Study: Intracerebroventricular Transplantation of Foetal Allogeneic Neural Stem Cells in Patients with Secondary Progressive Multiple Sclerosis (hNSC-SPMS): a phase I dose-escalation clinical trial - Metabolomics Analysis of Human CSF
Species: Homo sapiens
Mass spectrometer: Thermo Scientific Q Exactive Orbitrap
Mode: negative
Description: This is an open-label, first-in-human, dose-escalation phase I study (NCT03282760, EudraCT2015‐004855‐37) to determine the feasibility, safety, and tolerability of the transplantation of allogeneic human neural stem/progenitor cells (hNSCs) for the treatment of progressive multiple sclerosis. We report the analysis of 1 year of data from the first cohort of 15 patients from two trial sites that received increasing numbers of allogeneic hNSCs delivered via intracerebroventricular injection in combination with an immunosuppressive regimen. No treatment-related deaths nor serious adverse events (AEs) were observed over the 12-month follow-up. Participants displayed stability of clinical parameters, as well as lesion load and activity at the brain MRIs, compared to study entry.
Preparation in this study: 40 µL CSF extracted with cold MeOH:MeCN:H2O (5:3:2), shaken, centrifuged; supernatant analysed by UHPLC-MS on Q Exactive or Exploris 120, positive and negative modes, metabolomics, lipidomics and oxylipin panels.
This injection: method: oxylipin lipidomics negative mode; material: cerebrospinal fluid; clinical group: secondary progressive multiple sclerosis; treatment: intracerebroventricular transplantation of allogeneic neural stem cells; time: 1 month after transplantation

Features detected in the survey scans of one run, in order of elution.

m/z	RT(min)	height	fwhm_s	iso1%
581.1411	0.59	1.6e5	37	-
666.8411	0.59	1.5e5	1	-
569.8507	0.59	1.4e5	1	-
530.8657	0.59	1.3e5	1	-
322.9043	0.59	1.3e5	1	-
304.9481	0.59	1.3e5	1	-
734.8287	0.59	1.1e5	1	-
637.8371	0.59	9.4e4	2	-
322.9140	0.59	8.5e4	1	-
371.9012	0.59	8.3e4	2	-
465.8759	0.59	7.5e4	1	-
358.9588	0.59	7.2e4	1	-
154.9952	0.59	7.2e4	2	-
439.8888	0.59	7.2e4	1	-
458.8772	0.59	5.8e4	2	-
336.9420	0.59	5.8e4	1	-
507.8760	0.59	5.3e4	1	-
392.8959	0.59	5.3e4	2	-
632.9254	0.60	3.1e5	1	-
374.9897	0.60	2.5e5	1	-
726.8778	0.60	2.2e5	1	-
510.9653	0.60	2.0e5	1	-
553.0234	0.60	1.4e5	1	-
173.1035	0.60	1.3e5	7	-
718.8542	0.60	8.9e4	1	-
196.9712	0.60	7.9e4	2	-
131.0814	0.60	7.3e4	2	-
290.9712	0.60	7.2e4	1	-
526.8663	0.60	5.1e4	1	-
556.8741	0.61	1.8e5	1	-
624.8625	0.61	1.4e5	2	-
286.9219	0.61	3.1e5	3	-
596.7125	0.62	3.3e5	2	-
358.8430	0.62	2.5e5	3	-
334.8517	0.62	2.3e5	2	-
232.8967	0.62	2.2e5	3	-
332.8546	0.62	2.0e5	2	-
726.6520	0.62	2.0e5	2	-
350.9453	0.62	1.6e5	2	-
264.9274	0.62	2.3e5	3	-
264.8670	0.62	2.2e5	7	-
252.9012	0.62	1.8e5	6	-
292.8529	0.62	1.7e5	2	-
774.5831	0.62	1.2e5	2	-
361.0116	0.62	1.1e5	1	-
416.8016	0.63	3.2e5	3	-
716.6241	0.63	2.3e5	2	-
324.8228	0.63	2.2e5	6	-
270.9800	0.63	1.8e5	1	-
604.6541	0.63	1.3e5	2	-
315.0186	0.63	1.2e5	2	-
340.9165	0.63	3.2e5	2	-
236.8561	0.63	3.0e5	4	-
294.8148	0.63	2.7e5	4	-
408.7699	0.63	2.3e5	8	-
602.7038	0.63	2.3e5	2	-
292.8180	0.63	2.3e5	3	-
176.8998	0.63	2.2e5	4	-
714.6273	0.63	2.1e5	2	-
342.9136	0.63	2.0e5	2	-
660.6621	0.63	2.0e5	2	-
244.8879	0.63	2.0e5	2	-
214.9701	0.63	1.9e5	2	-
458.8308	0.63	1.7e5	3	-
516.7896	0.63	1.6e5	2	-
302.8468	0.63	1.5e5	2	-
682.6330	0.63	1.4e5	3	-
606.6516	0.63	1.4e5	2	-
634.7034	0.63	1.3e5	2	-
456.8342	0.63	1.3e5	2	-
262.9607	0.63	1.2e5	2	-
584.7773	0.63	1.1e5	1	-
708.5923	0.64	2.9e5	4	-
476.7574	0.64	2.8e5	3	-
266.8641	0.64	2.7e5	6	-
704.5992	0.64	2.7e5	3	-
526.6839	0.64	2.7e5	7	-
594.6252	0.64	2.6e5	3	-
213.0488	0.64	2.4e5	2	-
260.9635	0.64	2.4e5	3	-
274.9263	0.64	2.2e5	4	-
398.8749	0.64	2.0e5	2	-
644.6426	0.64	2.0e5	3	-
764.5548	0.64	2.0e5	2	-
633.5939	0.64	1.8e5	2	-
392.8404	0.64	1.8e5	2	-
400.8719	0.64	1.7e5	2	-
632.7072	0.64	1.7e5	2	-
446.8051	0.64	1.6e5	7	-
586.6408	0.64	1.6e5	3	-
164.9085	0.64	1.6e5	3	-
766.5513	0.64	1.6e5	2	-
322.8257	0.64	1.6e5	2	-
594.6721	0.64	1.5e5	2	-
206.9079	0.64	2.7e5	4	-
700.5598	0.64	2.5e5	7	-
536.6662	0.64	2.4e5	6	-
566.7166	0.64	2.4e5	7	-
634.6134	0.64	2.2e5	7	-
629.5774	0.64	2.2e5	7	-
208.9049	0.64	2.1e5	8	-
538.6627	0.64	1.8e5	3	-
350.8112	0.64	1.8e5	3	-
257.0754	0.64	1.6e5	2	-
574.7486	0.64	1.6e5	2	-
504.7638	0.64	1.6e5	2	-
604.6143	0.64	1.4e5	2	-
652.6301	0.64	1.4e5	2	-
350.7766	0.64	1.4e5	2	-
122.9508	0.64	1.1e5	2	-
596.6224	0.65	2.7e5	7	-
292.8067	0.65	2.6e5	7	-
754.5254	0.65	2.6e5	7	-
120.9535	0.65	2.2e5	6	-
657.5590	0.65	2.1e5	6	-
662.5730	0.65	1.9e5	4	-
756.5230	0.65	1.9e5	4	-
296.8008	0.65	1.9e5	7	-
478.7075	0.65	1.8e5	7	-
598.6207	0.65	1.6e5	6	-
524.6409	0.65	1.4e5	4	-
247.0308	0.65	1.3e5	3	-
652.5856	0.65	1.2e5	1	-
518.6524	0.65	2.7e5	6	-
410.7208	0.65	2.4e5	5	-
659.5557	0.65	2.0e5	4	-
480.7047	0.65	1.9e5	7	-
600.5975	0.65	1.8e5	3	-
468.7254	0.65	1.8e5	3	-
605.6127	0.65	1.7e5	2	-
146.0641	0.65	1.6e5	3	-
692.5742	0.65	1.1e5	3	-
530.6311	0.66	2.8e5	5	-
624.5843	0.66	2.6e5	6	-
599.5997	0.66	2.5e5	3	-
492.8133	0.66	2.5e5	5	-
651.5462	0.66	2.3e5	4	-
254.8984	0.66	2.1e5	6	-
770.4603	0.66	2.0e5	4	-
582.5998	0.66	1.6e5	4	-
501.0866	0.66	2.5e5	7	-
728.6436	0.66	1.9e5	8	-
592.5876	0.66	1.8e5	5	-
627.5806	0.66	1.7e5	3	-
742.5019	0.66	1.6e5	3	-
658.5554	0.67	2.8e5	5	-
593.5864	0.67	2.3e5	5	-
340.7365	0.67	2.3e5	4	-
682.5233	0.67	2.0e5	2	-
587.5737	0.67	2.0e5	3	-
622.5658	0.67	1.9e5	4	-
248.8034	0.67	1.9e5	3	-
249.0134	0.67	1.5e5	2	-
646.5511	0.67	1.5e5	3	-
575.1071	0.67	1.4e5	2	-
614.6461	0.67	3.3e5	7	-
320.9347	0.67	3.1e5	6	-
628.5364	0.67	3.0e5	4	-
514.6133	0.67	2.9e5	4	-
404.6863	0.67	2.5e5	4	-
472.6731	0.67	2.3e5	6	-
597.5803	0.67	2.2e5	4	-
741.4813	0.67	2.2e5	4	-
254.8381	0.67	2.1e5	7	-
705.4887	0.67	1.9e5	4	-
672.6808	0.67	1.8e5	6	-
704.5106	0.67	1.7e5	3	-
392.7065	0.67	1.6e5	3	-
352.7623	0.67	1.6e5	3	-
661.5296	0.67	1.6e5	3	-
602.5713	0.67	1.5e5	3	-
638.5181	0.68	2.9e5	4	-
647.1284	0.68	2.8e5	5	-
748.4914	0.68	2.5e5	5	-
108.9006	0.68	2.5e5	5	-
316.7910	0.68	2.3e5	7	-
644.5535	0.68	2.2e5	5	-
561.5895	0.68	2.2e5	4	-
226.8158	0.68	2.0e5	4	-
657.5135	0.68	2.0e5	3	-
629.5330	0.68	2.0e5	2	-
423.0740	0.68	1.9e5	7	-
630.5329	0.68	1.9e5	4	-
688.4891	0.68	1.8e5	2	-
652.5197	0.68	1.8e5	3	-
771.4574	0.68	1.6e5	2	-
412.7178	0.68	1.6e5	5	-
772.4301	0.68	1.5e5	3	-
739.4831	0.68	1.3e5	2	-
596.5824	0.69	3.3e5	4	-
594.5848	0.69	3.3e5	5	-
595.5834	0.69	3.2e5	4	-
438.8490	0.69	3.1e5	6	-
256.8352	0.69	2.9e5	7	-
683.5202	0.69	2.8e5	4	-
574.1094	0.69	2.8e5	7	-
246.8062	0.69	2.5e5	4	-
262.9761	0.69	2.4e5	6	-
112.9218	0.69	2.4e5	5	-
646.1317	0.69	2.1e5	6	-
